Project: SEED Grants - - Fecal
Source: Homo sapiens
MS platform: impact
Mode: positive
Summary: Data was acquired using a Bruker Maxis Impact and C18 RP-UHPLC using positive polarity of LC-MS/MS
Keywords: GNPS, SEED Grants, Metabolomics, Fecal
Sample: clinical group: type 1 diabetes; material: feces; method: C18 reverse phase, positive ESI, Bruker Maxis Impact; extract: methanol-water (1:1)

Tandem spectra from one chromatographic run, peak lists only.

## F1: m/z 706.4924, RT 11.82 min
90.978:1 158.965:2 226.954:8 362.932:1 365.141:8 366.143:2 409.270:1 525.361:1 686.809:12 687.144:13 687.480:6 687.814:3 688.146:1 688.470:1 688.719:1 688.976:1 689.227:1 703.549:1 704.557:1 706.492:100

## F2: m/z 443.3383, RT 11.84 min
129.988:3 179.072:5 259.038:3 315.103:3 389.179:4 441.327:2 443.339:100

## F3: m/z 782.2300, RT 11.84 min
226.954:47 265.967:38 389.253:40 409.274:67 438.289:58 447.294:42 467.315:64 467.817:51 496.335:73 525.357:40 583.391:39 737.503:49 778.533:58 778.674:40 779.535:43 779.679:39 780.040:58 780.282:90 780.529:100

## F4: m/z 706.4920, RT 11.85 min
90.978:1 158.967:2 226.953:5 365.139:4 366.141:1 467.314:1 686.810:5 687.144:4 687.478:3 687.815:1 688.719:1 688.966:1 703.554:1 704.567:1 706.491:100

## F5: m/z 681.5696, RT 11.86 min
226.952:1 294.152:1 337.108:11 338.112:2 365.140:23 366.143:6 367.145:1 438.296:1 525.363:1 677.720:1 677.969:1 678.211:1 678.464:2 678.589:1 679.461:1 679.555:1 681.570:100

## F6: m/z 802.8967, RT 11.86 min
226.955:3 783.546:84 783.881:100 784.216:62 784.551:33 784.885:11 785.221:5 799.557:3 802.896:34

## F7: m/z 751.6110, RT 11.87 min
226.952:3 683.500:2 706.153:15 706.435:2 706.494:24 706.828:14 707.156:7 707.495:5 736.002:4 736.253:6 736.502:5 737.010:2 748.006:3 748.527:4 748.576:2 748.651:4 748.857:2 749.187:2 749.516:11 749.842:10 750.021:2 751.615:100

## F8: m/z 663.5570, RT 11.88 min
90.976:1 158.965:4 226.956:6 256.961:2 265.964:1 311.292:2 660.484:2 660.543:3 661.412:3 661.521:3 663.559:100

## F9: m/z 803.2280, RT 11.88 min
226.955:3 783.548:91 783.795:3 783.882:100 784.006:2 784.216:66 784.551:29 784.884:14 785.218:4 803.230:52

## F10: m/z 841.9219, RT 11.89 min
158.967:3 226.955:44 294.942:5 362.927:14 430.915:14 498.902:3 566.895:2 783.552:7 783.882:11 784.215:7 784.550:4 802.910:2 817.571:2 817.906:3 818.240:2 828.071:2 838.576:3 839.065:2 839.579:6 839.667:5 840.094:2 841.924:100

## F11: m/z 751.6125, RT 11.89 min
90.978:2 226.954:2 703.532:4 704.533:2 706.157:19 706.493:24 706.835:13 707.162:7 707.500:5 707.832:3 735.996:4 736.255:6 736.498:3 747.756:3 748.013:3 748.584:2 748.649:2 749.456:3 749.512:8 749.596:3 749.846:9 751.613:100

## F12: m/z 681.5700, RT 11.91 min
226.954:1 294.154:1 328.231:1 337.109:10 338.112:3 365.139:22 366.143:6 367.141:1 610.493:1 677.966:1 678.221:2 678.465:1 678.600:1 679.456:1 679.547:1 679.599:1 681.570:100

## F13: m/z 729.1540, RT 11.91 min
685.437:2 706.157:100 706.399:2 706.491:93 706.826:69 707.162:32 707.495:18 707.832:5 725.501:6 725.597:87 725.744:4 725.841:3 726.601:69 727.602:18

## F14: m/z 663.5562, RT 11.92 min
90.981:1 158.967:2 226.952:4 265.963:1 319.193:1 660.517:2 660.563:2 661.462:2 661.534:3 661.902:1 663.559:100

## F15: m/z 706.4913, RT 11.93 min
158.965:1 226.954:2 365.140:2 706.492:100

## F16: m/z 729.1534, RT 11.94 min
685.439:3 706.157:100 706.490:99 706.749:4 706.826:71 707.160:43 707.494:17 707.824:5 725.514:6 725.596:69 725.744:4 725.845:3 726.600:52 727.600:17

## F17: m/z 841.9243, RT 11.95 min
158.967:4 226.954:35 294.945:4 362.933:19 430.915:12 431.929:3 703.532:7 704.539:4 771.523:5 783.552:7 783.880:6 784.205:4 784.547:4 805.801:3 817.573:4 817.897:4 818.249:4 838.817:3 839.068:3 839.573:8 839.660:7 841.926:100

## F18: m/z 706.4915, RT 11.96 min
158.966:1 226.954:2 365.139:2 706.491:100

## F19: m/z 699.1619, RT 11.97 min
90.977:9 158.965:19 226.954:100 294.941:8 362.929:17 380.248:9 409.272:8 438.290:10 438.794:8 447.295:15 467.317:13 467.816:9 496.343:9 525.356:9 695.481:26 695.581:23 695.730:21 695.971:9 696.232:8 696.589:23 697.536:11 697.601:24

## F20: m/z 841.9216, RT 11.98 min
158.965:6 226.954:41 294.942:6 362.930:16 430.915:15 498.906:5 703.535:8 704.535:3 706.491:3 771.518:4 772.511:3 783.537:4 783.886:5 784.214:5 803.225:3 817.582:4 817.904:3 818.244:4 839.518:3 839.569:7 839.659:4 841.923:100

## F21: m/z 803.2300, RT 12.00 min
226.954:4 783.547:45 783.797:2 783.882:48 784.026:1 784.216:28 784.315:1 784.549:13 784.880:6 785.221:2 803.229:100

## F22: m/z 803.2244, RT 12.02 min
226.952:3 467.313:1 496.338:1 525.355:1 783.547:32 783.882:36 784.039:1 784.216:26 784.547:11 784.802:1 784.880:4 785.224:1 785.553:1 801.137:1 801.578:1 803.228:100

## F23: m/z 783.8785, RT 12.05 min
226.955:1 447.291:1 496.334:1 769.268:1 780.526:1 780.773:1 783.880:100

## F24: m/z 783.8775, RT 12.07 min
158.965:1 226.954:1 467.314:1 780.285:1 780.525:1 780.771:1 781.513:1 781.657:1 783.879:100

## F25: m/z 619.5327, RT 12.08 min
129.988:2 158.964:3 216.922:3 226.952:6 413.979:2 415.976:3 467.309:2 476.004:2 477.988:3 540.015:9 558.016:4 616.602:3 617.380:2 617.436:2 617.481:2 619.532:100

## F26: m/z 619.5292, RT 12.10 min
90.977:3 216.923:2 218.925:2 226.953:5 455.989:4 476.004:3 477.998:2 539.957:2 540.008:10 558.017:4 616.530:2 616.590:3 617.511:5 619.529:100

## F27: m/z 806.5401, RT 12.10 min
226.953:3 783.545:11 783.878:15 784.214:9 784.544:6 784.882:3 802.892:52 803.226:100 803.560:74 803.894:38 804.229:17 804.561:6

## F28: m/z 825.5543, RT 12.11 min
158.964:4 216.924:5 226.954:23 352.899:5 420.880:3 783.547:16 783.879:13 784.212:17 784.535:4 802.890:74 803.226:100 803.442:3 803.560:77 803.897:50 804.231:26 804.564:10 805.783:7 806.290:3 806.787:3 822.258:3 822.573:3 823.660:4

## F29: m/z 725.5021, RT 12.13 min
158.964:3 216.924:2 226.953:6 706.070:3 706.156:97 706.339:2 706.489:100 706.823:58 707.158:31 707.487:13 707.835:3 722.499:2 722.599:3 723.456:2 723.606:2 725.499:43

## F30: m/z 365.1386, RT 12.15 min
90.977:100 158.966:83 184.891:5 226.953:28 365.139:29
